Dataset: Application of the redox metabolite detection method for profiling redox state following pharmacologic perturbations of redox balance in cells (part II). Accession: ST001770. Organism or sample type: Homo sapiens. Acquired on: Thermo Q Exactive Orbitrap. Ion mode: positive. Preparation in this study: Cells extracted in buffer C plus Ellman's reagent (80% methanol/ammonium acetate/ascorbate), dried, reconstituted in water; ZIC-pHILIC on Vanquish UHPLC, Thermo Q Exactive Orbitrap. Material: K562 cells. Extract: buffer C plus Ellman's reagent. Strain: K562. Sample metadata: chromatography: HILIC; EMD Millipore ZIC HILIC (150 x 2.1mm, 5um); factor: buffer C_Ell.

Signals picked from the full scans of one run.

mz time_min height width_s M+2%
174.998 6.23 1.7e5 24 -
509.217 6.23 1.5e5 13 -
178.122 6.23 1.4e5 37 -
374.062 6.23 1.1e5 22 -
145.170 6.23 1.1e5 43 -
185.064 6.23 1.1e5 11 -
383.399 6.23 1.1e5 22 -
208.118 6.23 1.1e5 20 -
203.139 6.23 1.1e5 15 -
235.169 6.23 8.9e4 59 -
725.170 6.23 6.6e4 13 -
101.107 6.23 6.3e4 43 -
646.035 6.23 6.1e4 9 -
193.133 6.23 6.1e4 15 -
83.060 6.23 5.2e4 11 -
185.092 6.23 5.0e4 9 -
144.138 6.23 4.6e4 13 -
138.055 6.27 6.5e5 19 -
710.198 6.27 2.0e5 22 -
210.060 6.27 1.4e5 22 -
159.065 6.27 8.9e4 22 -
226.025 6.27 8.0e4 13 -
121.039 6.27 7.3e4 13 -
150.077 6.27 6.1e4 15 -
162.998 6.30 1.4e5 26 -
601.334 6.30 1.3e5 17 -
172.169 6.30 6.8e4 9 -
677.742 6.30 6.3e4 13 -
184.060 6.34 2.5e5 13 -
264.155 6.34 2.0e5 9 -
182.190 6.34 1.9e5 32 -
283.122 6.34 1.6e5 17 -
199.063 6.34 1.4e5 13 -
227.175 6.34 1.1e5 46 -
569.985 6.34 9.7e4 15 -
608.264 6.34 8.7e4 15 -
74.098 6.34 8.2e4 9 -
357.087 6.34 6.6e4 11 -
413.141 6.37 4.0e5 13 -
257.053 6.37 3.2e5 11 -
174.014 6.37 3.2e5 17 -
202.071 6.37 1.7e5 11 -
303.056 6.37 1.6e5 11 -
198.087 6.37 1.5e5 17 -
227.102 6.37 1.4e5 13 -
130.061 6.37 1.1e5 30 -
677.241 6.37 1.0e5 24 -
140.002 6.37 9.6e4 11 -
186.087 6.37 9.0e4 15 -
399.250 6.37 8.3e4 67 -
165.051 6.37 8.3e4 15 -
170.165 6.37 6.1e4 11 -
434.334 6.37 5.2e4 9 -
262.128 6.41 8.6e5 11 -
709.196 6.41 5.4e5 22 -
244.079 6.41 4.5e5 15 -
170.117 6.41 3.9e5 15 -
423.187 6.41 3.5e5 13 -
115.123 6.41 3.0e5 87 -
806.940 6.41 1.8e5 13 -
230.113 6.41 1.6e5 24 -
130.042 6.41 1.4e5 9 -
465.206 6.41 9.4e4 11 -
87.044 6.41 7.9e4 9 -
266.088 6.41 7.8e4 15 -
316.188 6.41 7.1e4 11 -
675.084 6.45 8.6e5 9 -
123.055 6.45 8.6e5 11 -
776.966 6.45 7.8e5 11 17
102.055 6.45 7.1e5 13 -
600.074 6.45 6.6e5 11 -
120.065 6.45 5.3e5 15 -
171.076 6.45 4.7e5 9 -
204.044 6.45 4.6e5 24 -
168.011 6.45 4.5e5 11 -
245.149 6.45 4.0e5 13 -
174.076 6.45 3.4e5 13 -
144.065 6.45 2.4e5 13 -
371.192 6.45 2.2e5 9 -
146.081 6.45 2.1e5 11 -
559.998 6.45 2.0e5 11 -
196.097 6.45 2.0e5 9 -
201.087 6.45 2.0e5 17 -
90.055 6.45 1.5e5 13 -
203.103 6.45 1.4e5 39 -
253.129 6.45 1.4e5 13 -
86.060 6.45 1.4e5 13 -
201.123 6.45 1.4e5 11 -
198.076 6.45 1.3e5 6 -
236.112 6.45 1.3e5 9 -
244.092 6.45 1.2e5 13 -
126.055 6.45 1.1e5 50 -
337.031 6.45 1.1e5 46 -
792.938 6.45 1.0e5 9 -
586.282 6.45 1.0e5 9 -
217.118 6.45 9.9e4 11 -
187.071 6.45 9.1e4 9 -
142.050 6.45 9.0e4 24 -
87.100 6.45 9.0e4 9 -
747.607 6.45 8.9e4 11 -
150.112 6.45 8.9e4 24 -
156.065 6.45 8.4e4 22 -
164.092 6.45 8.1e4 9 -
400.243 6.45 7.4e4 61 -
120.056 6.45 7.2e4 61 -
132.065 6.45 6.8e4 15 -
147.076 6.45 6.5e4 17 -
236.073 6.45 6.5e4 15 -
186.196 6.45 4.7e4 19 -
190.107 6.48 8.4e5 19 -
159.076 6.48 4.7e5 13 -
172.060 6.48 3.8e5 15 -
161.092 6.48 2.8e5 9 -
237.087 6.48 2.3e5 9 -
143.081 6.48 2.1e5 13 -
194.048 6.48 1.9e5 13 -
186.076 6.48 1.9e5 22 -
319.136 6.48 1.4e5 9 -
260.160 6.48 1.2e5 11 -
130.061 6.48 1.1e5 43 -
175.108 6.48 9.0e4 11 -
128.071 6.48 8.7e4 37 -
412.062 6.48 8.2e4 9 -
119.016 6.52 5.0e5 11 -
410.968 6.52 4.0e5 17 -
540.011 6.52 1.3e5 13 -
136.043 6.52 9.5e4 11 -
270.217 6.52 9.1e4 37 -
347.036 6.52 8.2e4 13 -
391.026 6.52 7.3e4 9 -
602.996 6.52 6.9e4 9 -
488.358 6.52 6.6e4 24 -
383.217 6.52 4.9e4 11 -
148.060 6.55 4.8e5 13 -
229.154 6.55 1.0e5 72 -
106.050 6.55 1.0e5 9 -
267.155 6.55 5.8e4 20 -
415.009 6.55 5.6e4 13 -
111.092 6.55 5.1e4 13 -
258.108 6.59 1.9e5 13 -
222.097 6.59 1.7e5 52 -
121.040 6.59 1.5e5 15 -
113.107 6.59 1.3e5 56 -
224.113 6.59 1.3e5 20 -
170.081 6.59 1.2e5 13 -
464.373 6.59 1.0e5 39 -
177.113 6.59 9.6e4 35 -
285.200 6.59 9.5e4 24 -
188.092 6.59 7.5e4 13 -
232.118 6.59 7.1e4 24 -
153.091 6.59 6.5e4 26 -
160.060 6.59 6.3e4 20 -
261.242 6.59 5.4e4 22 -
194.140 6.59 5.3e4 17 -
364.136 6.59 4.9e4 22 -
141.139 6.59 4.8e4 26 -
205.082 6.63 8.1e5 11 -
227.064 6.63 4.1e5 15 -
431.384 6.63 1.6e5 37 -
122.096 6.63 1.5e5 46 -
346.054 6.63 9.6e4 11 -
358.233 6.63 9.2e4 37 -
372.065 6.63 8.7e4 37 -
436.342 6.63 8.0e4 22 -
133.072 6.63 8.0e4 17 -
250.139 6.63 7.8e4 13 -
256.175 6.63 5.2e4 20 -
434.334 6.63 4.8e4 11 -
188.055 6.66 3.0e5 13 -
383.399 6.66 1.4e5 26 -
172.133 6.66 9.8e4 30 -
184.073 6.66 7.6e4 33 -
250.079 6.66 6.5e4 9 -
186.160 6.66 4.8e4 11 -
250.188 6.66 4.6e4 15 -
318.165 6.66 4.6e4 9 -
169.122 6.66 4.4e4 17 -
203.139 6.70 8.3e5 15 -
205.104 6.70 4.2e5 17 -
243.060 6.70 4.1e5 17 -
90.091 6.70 2.5e5 17 -
145.072 6.70 1.9e5 17 -
228.083 6.70 8.9e4 15 -
190.012 6.70 6.1e4 24 -
195.996 6.70 6.1e4 11 -
157.061 6.74 9.1e5 13 -
191.102 6.74 8.3e5 13 -
160.017 6.74 6.9e5 15 -
267.058 6.74 5.4e5 20 -
160.097 6.74 3.6e5 15 -
217.068 6.74 1.4e5 22 -
213.084 6.74 1.2e5 13 -
162.112 6.74 1.0e5 20 -
234.185 6.74 1.0e5 39 -
74.024 6.74 9.5e4 11 -
214.118 6.74 8.6e4 20 -
217.154 6.74 7.4e4 15 -
111.055 6.74 6.5e4 26 -
282.221 6.74 6.0e4 17 -
211.169 6.74 5.1e4 15 -
193.054 6.74 4.6e4 17 -
261.144 6.77 1.0e6 15 -
295.128 6.77 2.3e5 11 -
194.102 6.77 1.6e5 24 -
190.071 6.77 1.5e5 13 -
283.126 6.77 1.3e5 26 -
198.124 6.77 1.1e5 15 -
245.076 6.77 1.1e5 15 -
128.953 6.77 8.4e4 13 -
388.022 6.77 7.4e4 15 -
272.112 6.77 5.3e4 17 -
130.142 6.77 5.3e4 17 -
193.143 6.77 4.8e4 20 -
153.051 6.77 4.4e4 9 -
167.107 6.77 4.4e4 22 -
339.264 6.81 7.6e5 41 -
300.201 6.81 8.6e4 33 -
74.060 6.81 7.1e4 35 -
203.053 6.81 5.4e4 15 -
156.065 6.81 5.3e4 13 -
244.118 6.81 4.8e4 20 -
198.112 6.81 4.7e4 17 -
173.092 6.81 4.4e4 11 -
130.086 6.84 8.6e5 17 -
146.980 6.84 1.6e5 48 -
119.085 6.84 1.1e5 20 -
560.470 6.84 7.1e4 24 -
132.065 6.84 6.5e4 22 -
209.153 6.84 6.0e4 26 -
147.092 6.84 5.8e4 26 -
200.164 6.84 4.5e4 17 -
204.030 6.88 5.2e5 13 -
194.048 6.88 3.0e5 26 -
194.067 6.88 1.2e5 11 -
226.012 6.88 1.1e5 13 -
216.049 6.88 9.5e4 15 -
218.138 6.88 7.5e4 15 -
158.118 6.88 4.9e4 15 -
290.268 6.88 4.6e4 15 -
356.217 6.92 5.1e5 13 -
118.082 6.92 4.4e5 11 -
257.074 6.92 3.1e5 15 -
118.090 6.92 3.0e5 13 -
144.102 6.92 1.8e5 15 -
118.092 6.92 1.7e5 13 -
188.176 6.92 1.0e5 76 -
576.410 6.92 9.8e4 43 -
273.048 6.92 8.8e4 13 -
735.570 6.92 7.5e4 13 -
220.133 6.92 7.5e4 33 -
172.169 6.92 6.5e4 39 -
129.066 6.92 6.4e4 24 -
810.597 6.92 6.3e4 13 -
814.629 6.92 6.2e4 13 -
220.004 6.92 6.2e4 11 -
744.587 6.92 5.9e4 17 -
684.200 6.92 5.5e4 13 -
149.060 6.92 5.4e4 20 -
503.405 6.92 4.8e4 9 -
212.164 6.92 4.6e4 13 -
761.586 6.95 6.4e5 22 -
77.091 6.95 4.4e5 13 -
162.050 6.95 4.0e5 15 -
288.202 6.95 3.2e5 28 -
187.108 6.95 3.0e5 26 -
411.285 6.95 2.3e5 15 -
440.943 6.95 1.9e5 37 -
309.128 6.95 1.8e5 13 -
758.567 6.95 1.5e5 20 -
314.138 6.95 1.3e5 11 -
733.556 6.95 1.1e5 20 -
214.099 6.95 1.0e5 22 -
238.086 6.95 1.0e5 13 -
524.780 6.95 1.0e5 15 -
216.030 6.95 1.0e5 20 -
706.536 6.95 9.0e4 11 -
163.075 6.95 8.8e4 61 -
155.081 6.95 8.8e4 13 -
813.682 6.95 8.7e4 9 -
374.213 6.95 8.6e4 9 -
226.025 6.95 8.4e4 35 -
747.607 6.95 7.9e4 11 -
620.435 6.95 7.8e4 37 -
209.069 6.95 7.7e4 17 -
222.108 6.95 7.7e4 13 -
154.134 6.95 7.2e4 24 -
546.399 6.95 7.1e4 20 -
174.128 6.95 6.0e4 41 -
500.296 6.95 5.6e4 11 -
344.227 6.95 5.3e4 30 -
446.069 6.95 4.7e4 17 -
244.094 6.99 8.5e5 13 -
175.023 6.99 2.1e5 11 -
217.082 6.99 1.7e5 13 -
278.123 6.99 1.6e5 13 -
153.041 6.99 1.6e5 13 -
208.169 6.99 1.6e5 43 -
266.076 6.99 1.1e5 15 -
376.059 6.99 1.0e5 17 -
145.097 6.99 9.5e4 11 -
301.110 6.99 9.0e4 11 -
171.076 6.99 7.7e4 13 -
239.064 6.99 7.4e4 9 -
142.086 6.99 7.3e4 17 -
233.046 6.99 7.3e4 13 -
248.016 6.99 7.1e4 11 -
146.045 6.99 6.7e4 13 -
455.420 6.99 6.6e4 9 -
632.968 6.99 6.3e4 35 -
101.107 6.99 6.0e4 9 -
146.027 6.99 4.9e4 9 -
146.081 7.03 6.4e5 13 -
197.004 7.03 6.9e4 11 -
257.150 7.03 5.1e4 9 -
299.118 7.06 1.0e6 17 -
120.065 7.06 5.7e5 15 -
127.050 7.06 3.7e5 11 -
174.998 7.06 3.7e5 28 -
175.071 7.06 1.8e5 9 -
237.108 7.06 1.6e5 13 -
158.045 7.06 1.2e5 9 -
221.092 7.06 1.0e5 11 -
123.092 7.06 9.9e4 39 -
209.077 7.06 9.6e4 26 -
277.136 7.06 7.7e4 9 -
144.987 7.06 6.1e4 9 -
436.341 7.06 5.6e4 9 -
191.111 7.06 5.3e4 9 -
611.182 7.06 5.2e4 13 -
186.160 7.06 5.0e4 20 -
170.117 7.10 2.8e5 13 -
161.096 7.10 1.9e5 149 -
217.118 7.10 1.5e5 22 -
448.085 7.10 1.4e5 24 -
172.096 7.10 1.3e5 20 -
179.106 7.10 1.2e5 67 -
146.117 7.10 9.3e4 11 -
374.062 7.10 7.7e4 39 -
440.267 7.10 6.2e4 11 -
131.118 7.10 5.3e4 9 -
434.334 7.10 4.6e4 13 -
170.096 7.13 4.3e5 17 -
182.092 7.13 2.0e5 11 -
335.032 7.13 1.4e5 9 -
325.143 7.13 1.2e5 24 -
265.179 7.13 9.5e4 33 -
213.059 7.17 4.5e5 13 -
245.149 7.17 3.9e5 15 -
253.115 7.17 2.7e5 13 -
433.331 7.17 2.0e5 74 -
199.169 7.17 1.7e5 50 -
192.074 7.21 7.6e5 19 -
192.575 7.21 6.5e5 9 -
352.061 7.21 4.6e5 15 -
354.201 7.21 4.1e5 17 -
121.081 7.21 3.1e5 13 -
162.998 7.21 3.1e5 54 -
390.147 7.21 2.4e5 9 -
163.133 7.21 2.4e5 130 -
467.124 7.21 2.2e5 11 -
320.180 7.21 1.8e5 17 -
83.060 7.21 1.1e5 46 -
228.086 7.24 1.0e6 15 -
152.047 7.24 7.9e5 184 -
786.162 7.24 5.7e5 15 -
499.207 7.24 5.0e5 9 -
269.080 7.24 4.1e5 6 -
75.076 7.24 3.6e5 13 -
310.107 7.24 3.2e5 9 -
297.079 7.24 2.9e5 13 -
406.125 7.24 2.9e5 11 -
236.998 7.24 2.6e5 43 -
448.991 7.24 2.2e5 30 -
374.042 7.24 1.8e5 13 -
220.093 7.24 1.2e5 9 -
189.123 7.28 9.8e5 13 -
158.092 7.28 9.0e5 13 -
160.097 7.28 5.7e5 13 -
536.165 7.28 2.8e5 37 -
234.982 7.28 2.7e5 35 -
122.096 7.28 2.4e5 9 -
462.146 7.28 1.8e5 26 -
227.079 7.28 1.7e5 11 -
143.081 7.28 1.6e5 13 -
440.942 7.28 1.5e5 11 -
288.202 7.28 1.3e5 19 -
195.101 7.28 1.3e5 13 -
575.129 7.31 9.3e5 13 -
211.105 7.31 9.0e5 11 -
331.001 7.31 3.2e5 222 -
144.102 7.31 3.2e5 11 -
154.044 7.31 2.5e5 154 -
409.269 7.31 2.4e5 17 -
597.110 7.31 2.1e5 11 -
371.150 7.31 1.9e5 13 -
151.096 7.31 1.5e5 61 -
440.205 7.31 1.4e5 17 -
158.154 7.35 3.0e5 220 -
372.958 7.35 2.9e5 13 -
394.940 7.35 2.4e5 13 -
